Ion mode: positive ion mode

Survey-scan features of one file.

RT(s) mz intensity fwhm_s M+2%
289 706.299 1.7e1 4 -
289 579.154 1.5e1 5 -
289 207.059 6.3e1 4 -
289 578.135 4.4e1 5 -
290 503.179 1.9e1 3 -
290 758.332 2.8e1 3 -
291 1655.307 3.3e1 3 -
291 678.079 3.2e1 5 -
291 195.062 2.6e1 3 -
291 855.117 5.2e1 4 -
291 744.717 3.2e1 4 -
291 1293.316 3.0e1 3 -
291 857.115 2.1e1 4 -
292 1572.393 8.4e1 2 -
292 177.049 7.5e1 5 -
292 1564.306 4.1e1 5 -
292 763.165 5.8e1 5 -
292 1512.374 5.0e1 3 -
292 802.902 4.6e1 5 -
292 1626.309 3.0e1 4 -
292 810.119 2.1e1 3 -
293 1594.309 6.5e1 5 -
293 797.643 5.1e1 4 -
293 799.145 3.2e1 5 -
293 624.260 4.0e1 6 -
293 413.056 3.3e1 5 -
293 782.633 2.7e1 3 -
293 786.165 2.2e1 3 -
293 787.168 2.0e1 4 -
294 649.068 2.7e1 5 -
294 414.063 1.7e1 5 -
294 946.268 2.7e1 3 -
294 112.014 1.6e1 3 -
295 463.111 3.4e1 4 -
295 341.130 1.8e1 3 -
295 709.110 1.8e1 4 -
296 348.076 3.5e1 5 -
296 433.066 6.0e1 4 -
297 366.189 3.4e1 2 -
297 175.146 4.0e1 3 -
298 579.154 5.9e1 5 -
298 596.155 5.0e1 12 -
298 607.151 3.5e1 5 -
298 401.142 3.4e1 4 -
299 803.214 2.4e1 4 -
299 373.122 2.2e1 4 -
299 393.199 1.5e1 3 -
299 182.186 6.6e1 4 -
299 115.963 2.1e1 7 -
300 624.263 3.7e1 5 -
301 531.146 3.1e1 4 -
301 510.222 8.0e1 4 -
301 438.098 7.0e1 4 -
301 546.103 3.2e1 4 -
301 569.798 3.0e1 4 -
301 516.176 2.3e1 4 -
302 594.254 6.8e1 6 -
302 189.089 5.6e1 4 -
302 209.149 3.8e1 4 -
302 524.236 2.0e1 4 -
302 738.087 3.0e1 4 -
302 701.157 2.9e1 5 -
302 193.087 1.6e1 6 -
303 655.168 7.4e1 4 -
303 661.150 3.0e1 4 -
303 638.158 2.6e1 4 -
303 157.997 1.4e1 4 -
304 589.167 3.6e1 4 -
305 113.961 5.0e1 23 -
305 347.065 6.9e1 3 -
305 145.929 1.6e1 7 -
306 599.126 3.3e1 5 -
306 307.096 6.3e1 4 -
306 186.949 3.1e1 4 -
306 401.145 1.6e1 5 -
307 442.216 6.9e1 2 -
307 163.058 3.1e1 4 -
307 145.044 3.0e1 2 -
307 112.013 2.0e1 9 -
308 551.171 1.7e1 5 -
309 133.095 1.7e1 3 -
309 393.192 3.6e1 3 -
310 588.306 3.6e1 3 -
310 771.719 1.7e1 2 -
311 799.149 6.9e1 5 -
311 793.184 1.9e1 5 -
312 141.954 3.2e1 3 -
312 157.998 1.5e1 7 -
312 433.104 5.3e1 5 -
312 111.015 4.2e1 49 -
312 520.174 1.9e1 2 -
313 551.237 1.9e1 3 -
313 111.982 1.5e1 5 -
314 110.016 2.1e1 7 -
314 182.971 1.4e1 5 -
314 401.149 4.7e1 5 -
314 130.962 4.7e1 11 -
314 263.966 4.4e1 3 -
314 779.276 2.0e1 5 -
314 393.181 1.5e1 4 -
315 801.225 5.6e1 3 -
315 550.234 3.3e1 5 -
315 797.268 1.6e1 4 -
315 130.964 5.6e1 7 -
315 105.031 3.2e1 2 -
315 123.040 2.3e1 3 -
316 891.164 5.2e1 4 -
316 862.160 4.6e1 5 -
317 772.212 3.3e1 5 -
317 112.010 1.9e1 4 -
317 1351.287 5.3e1 3 -
317 433.150 4.1e1 2 -
317 469.040 3.2e1 4 -
318 588.062 7.6e1 6 -
318 757.177 5.5e1 4 -
318 713.223 2.4e1 4 -
318 592.042 5.8e1 4 -
318 1007.224 5.3e1 4 -
318 522.238 5.3e1 4 -
318 1530.256 5.2e1 3 -
318 508.096 1.5e1 3 -
319 956.216 3.2e1 4 -
319 330.073 2.2e1 4 -
319 636.028 1.9e1 4 -
319 509.110 1.9e1 4 -
320 565.155 3.2e1 5 -
321 801.201 4.1e1 6 -
321 507.105 6.0e1 2 -
321 149.129 1.8e1 3 -
322 799.158 3.6e1 3 -
322 186.950 3.8e1 5 -
322 111.979 1.9e1 6 -
323 112.012 2.0e1 17 -
324 867.252 2.8e1 5 -
324 815.167 2.1e1 4 -
324 110.019 1.5e1 4 -
325 521.232 2.5e1 3 -
327 771.204 3.8e1 3 -
328 681.155 1.8e1 4 -
328 641.170 2.5e1 3 -
328 115.964 1.6e1 5 -
329 787.207 1.4e1 3 -
329 113.961 5.3e1 20 -
330 744.190 8.4e1 3 -
330 491.112 5.7e1 7 -
330 186.955 3.8e1 5 -
330 112.014 1.5e1 5 -
330 175.144 3.1e1 4 -
330 177.053 1.5e1 4 -
331 746.172 4.4e1 4 -
331 141.953 2.9e1 8 -
331 714.191 3.5e1 4 -
331 712.184 2.6e1 4 -
331 546.029 1.5e1 4 -
332 771.188 5.1e1 5 -
332 655.153 2.0e1 3 -
332 671.183 6.8e1 4 -
332 130.964 5.6e1 16 -
333 491.099 4.9e1 6 -
333 736.205 2.4e1 4 -
333 791.157 2.0e1 3 -
333 761.202 5.9e1 5 -
334 715.177 3.6e1 4 -
334 186.950 3.5e1 4 -
334 157.999 1.8e1 2 -
334 609.248 1.5e1 4 -
334 557.156 8.0e1 4 -
334 666.185 2.4e1 4 -
334 713.210 2.2e1 6 -
335 113.959 5.0e1 4 -
335 635.259 4.6e1 4 -
335 593.183 1.7e1 4 -
335 433.231 5.4e1 4 -
336 111.982 2.0e1 9 -
337 157.995 1.4e1 4 -
338 141.957 3.4e1 9 -
339 600.288 2.3e1 3 -
339 130.961 5.3e1 5 -
340 599.293 6.9e1 6 -
341 997.292 1.6e1 4 -
341 186.952 4.1e1 8 -
341 589.121 2.9e1 4 -
341 209.071 1.7e1 5 -
342 671.191 2.0e1 6 -
343 773.247 8.4e1 2 -
343 128.946 5.2e1 6 -
343 515.230 2.6e1 5 -
343 493.122 4.9e1 4 -
343 711.167 4.7e1 2 -
344 111.982 2.4e1 8 -
344 110.013 1.5e1 4 -
346 353.052 1.9e1 5 -
347 330.068 4.0e1 6 -
348 213.139 6.3e1 5 -
348 130.965 5.8e1 9 -
348 271.178 2.8e1 3 -
349 659.146 2.6e1 4 -
349 1050.966 1.8e1 5 -
350 429.143 2.2e1 4 -
350 1571.871 2.1e1 4 -
350 407.152 1.7e1 4 -
350 666.183 1.6e1 5 -
351 117.954 1.5e1 5 -
351 761.220 1.9e1 4 -
352 141.957 3.7e1 11 -
353 113.961 7.3e1 19 -
354 329.972 5.8e1 3 -
354 237.948 4.6e1 6 -
354 831.202 2.0e1 4 -
355 139.035 6.4e1 3 -
355 233.977 2.1e1 5 -
355 111.977 1.7e1 5 -
356 775.198 3.7e1 3 -
356 171.988 1.7e1 5 -
356 797.228 1.9e1 4 -
356 829.231 1.7e1 6 -
356 1471.610 1.6e1 3 -
356 110.017 1.4e1 6 -
357 311.128 1.8e1 5 -
358 1477.118 1.6e1 4 -
358 1467.315 1.5e1 5 -
358 115.962 1.5e1 11 -
359 130.962 6.4e1 16 -
359 687.173 4.2e1 5 -
359 1136.828 3.3e1 5 -
360 113.962 5.1e1 9 -
360 1137.097 4.1e1 4 -
361 211.128 2.0e1 5 -
361 741.185 1.7e1 6 -
362 157.997 2.0e1 8 -
362 719.199 1.9e1 5 -
364 700.181 4.5e1 4 -
364 1048.659 1.5e1 4 -
364 631.152 3.8e1 4 -
364 169.977 1.8e1 4 -
365 111.982 2.1e1 16 -
365 775.185 7.9e1 8 -
366 141.955 3.0e1 6 -
367 629.122 4.2e1 5 -
367 829.256 2.5e1 4 -
367 509.141 1.6e1 5 -
367 331.074 4.4e1 6 -
367 630.137 1.8e1 5 -
368 711.175 3.6e1 5 -
368 393.071 2.4e1 3 -
368 112.955 1.6e1 13 -
368 639.127 1.6e1 3 -
369 186.955 4.3e1 22 -
370 110.014 1.9e1 16 -
371 157.994 1.6e1 4 -
371 128.950 6.2e1 6 -
371 799.224 1.7e1 5 -
372 177.047 1.8e1 4 -
373 558.159 2.8e1 5 -
373 115.960 1.7e1 12 -
374 342.306 7.0e1 4 -
374 130.963 5.7e1 36 -
375 801.202 3.8e1 5 -
376 112.011 2.9e1 29 -
377 316.148 2.3e1 2 -
378 331.070 3.6e1 5 -
378 690.200 3.7e1 4 -
378 683.344 2.6e1 3 -
378 161.129 2.4e1 5 -
378 157.997 1.8e1 5 -
379 316.157 2.0e1 2 -
379 115.967 1.6e1 4 -
380 457.105 2.6e1 4 -
381 430.117 5.7e1 6 -
381 186.951 3.4e1 4 -
381 399.191 5.6e1 3 -
381 714.274 3.6e1 8 -
382 481.309 5.6e1 7 -
382 408.250 1.6e1 2 -
382 669.157 4.6e1 5 -
383 824.283 4.6e1 7 -
383 556.145 3.8e1 4 -
383 115.962 2.1e1 8 -
384 810.255 6.1e1 3 -
384 547.274 5.4e1 6 -
384 447.212 3.2e1 5 -
384 1579.417 4.2e1 4 -
384 779.214 4.1e1 8 -
384 186.949 3.2e1 5 -
384 806.673 1.7e1 5 -
385 760.200 2.2e1 7 -
385 255.206 4.2e1 7 -
386 778.213 5.2e1 5 -
386 177.050 3.6e1 7 -
386 281.218 3.2e1 5 -
386 749.215 1.9e1 7 -
386 818.180 1.8e1 5 -
386 835.192 1.6e1 5 -
386 195.132 1.4e1 5 -
386 832.139 2.9e1 6 -
387 169.973 1.8e1 7 -
389 419.085 6.5e1 5 -
391 111.980 2.1e1 21 -
393 186.951 5.4e1 9 -
395 128.948 5.8e1 87 -
395 154.981 2.2e1 5 -
395 315.227 3.5e1 7 -
396 549.285 6.2e1 4 -
396 801.256 2.7e1 6 -
397 169.972 2.0e1 4 -
397 159.960 1.7e1 13 -
398 800.274 3.4e1 5 -
398 769.339 2.6e1 6 -
398 100.504 1.7e1 6 -
399 549.292 5.6e1 9 -
399 115.963 1.5e1 3 -
400 800.260 2.6e1 4 -
400 729.353 2.6e1 3 -
400 513.279 1.9e1 2 -
401 111.015 6.4e1 67 -
401 141.955 3.9e1 18 -
401 157.996 1.7e1 7 -
402 128.948 6.3e1 23 -
405 111.982 2.5e1 9 -
405 115.963 1.8e1 4 -
405 139.984 1.5e1 3 -
406 169.971 1.5e1 6 -
406 145.925 1.8e1 4 -
407 557.149 2.2e1 5 -
412 130.963 6.6e1 19 -
412 110.014 2.3e1 22 -
412 111.986 1.8e1 3 -
413 186.951 4.9e1 13 -
413 171.985 2.2e1 3 -
413 112.950 1.5e1 4 -
415 112.011 3.2e1 11 -
415 110.013 2.6e1 7 -
416 141.957 3.6e1 12 -
416 100.506 1.5e1 14 -
418 111.976 2.6e1 6 -
418 113.961 6.4e1 72 -
418 145.923 1.8e1 5 -
419 557.157 2.9e1 5 -
419 171.991 1.4e1 8 -
420 169.974 2.1e1 16 -
420 557.141 4.1e1 4 -
420 631.131 2.3e1 7 -
420 110.017 2.2e1 6 -
420 115.964 1.7e1 4 -
421 497.136 4.4e1 6 -
421 616.268 1.8e1 5 -
421 839.238 1.7e1 6 -
421 558.159 1.4e1 4 -
422 186.955 5.4e1 16 -
423 599.284 5.5e1 4 -
423 645.283 1.8e1 5 -
424 111.980 2.2e1 6 -
424 497.128 4.3e1 7 -
424 186.950 4.2e1 7 -
424 100.504 1.5e1 10 -
425 128.950 5.6e1 7 -
425 141.952 3.5e1 5 -
426 130.965 6.1e1 9 -
427 528.147 7.9e1 8 -
427 383.143 5.6e1 9 -
427 360.265 5.0e1 9 -
427 843.208 4.1e1 10 -
428 266.052 5.4e1 7 -
428 149.129 3.7e1 8 -
428 365.127 3.5e1 3 -
428 213.139 1.6e1 4 -
428 159.113 2.0e1 2 -
428 516.162 1.7e1 6 -
428 645.269 1.6e1 6 -
428 384.141 1.4e1 4 -
429 515.140 3.7e1 5 -
429 135.117 1.6e1 4 -
429 844.216 2.8e1 9 -
429 529.143 2.2e1 6 -
429 353.216 1.9e1 8 -
430 385.147 4.4e1 5 -
430 177.123 2.3e1 7 -
430 112.951 1.7e1 6 -
430 515.146 4.5e1 4 -
430 307.081 3.7e1 8 -
430 557.148 3.2e1 5 -
432 711.351 7.0e1 8 -
432 267.063 2.3e1 3 -
432 235.163 2.2e1 7 -
432 163.030 1.5e1 4 -
432 311.220 1.5e1 5 -
432 385.139 3.5e1 6 -
433 112.959 2.2e1 7 -
434 661.261 4.4e1 7 -
434 100.508 1.7e1 8 -
435 186.949 4.1e1 4 -
436 128.948 6.0e1 25 -
436 497.131 4.5e1 9 -
436 112.014 3.2e1 6 -
436 557.148 1.8e1 2 -
436 598.313 1.8e1 5 -
436 111.980 2.4e1 7 -
436 603.268 1.7e1 6 -
436 241.882 1.6e1 3 -
437 112.012 3.9e1 26 -
